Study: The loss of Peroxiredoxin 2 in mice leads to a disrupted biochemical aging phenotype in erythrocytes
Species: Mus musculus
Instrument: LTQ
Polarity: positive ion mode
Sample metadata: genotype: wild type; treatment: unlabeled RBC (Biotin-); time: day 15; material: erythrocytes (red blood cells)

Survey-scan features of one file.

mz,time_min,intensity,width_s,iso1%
454.6,0.65,1.3e4,2,-
502.8,0.65,1.2e4,2,-
466.2,0.65,1.2e4,3,-
112.3,0.65,1.2e4,3,-
601.7,0.65,1.2e4,2,-
331.0,0.65,9.7e3,2,-
763.9,0.65,9.7e3,2,-
121.0,0.66,7.1e4,1,-
185.1,0.66,6.9e4,8,-
133.1,0.66,6.3e4,4,-
156.1,0.66,4.6e4,1,-
143.1,0.66,4.2e4,2,-
115.1,0.66,2.7e4,2,-
174.1,0.66,2.4e4,1,-
142.3,0.66,1.8e4,3,-
257.0,0.66,1.5e4,3,-
241.0,0.66,1.3e4,3,-
304.9,0.66,1.2e4,2,-
336.2,0.66,1.1e4,2,-
330.0,0.66,1.1e4,3,-
126.1,0.67,8.2e4,1,-
307.9,0.67,3.2e4,1,-
224.1,0.67,2.5e4,3,-
117.0,0.67,7.2e4,7,-
131.0,0.67,6.0e4,6,-
383.8,0.67,4.1e4,4,-
320.9,0.67,3.3e4,1,-
228.1,0.67,2.9e4,4,-
216.1,0.67,2.5e4,2,-
130.3,0.67,2.4e4,8,-
323.6,0.67,2.4e4,1,-
160.1,0.67,2.2e4,1,-
309.0,0.67,1.8e4,3,-
263.1,0.67,1.1e4,4,-
184.1,0.68,7.3e4,2,-
277.0,0.68,7.0e4,1,-
268.1,0.68,6.5e4,3,-
472.1,0.68,3.8e4,2,-
225.1,0.68,3.0e4,4,-
212.2,0.68,1.8e4,5,-
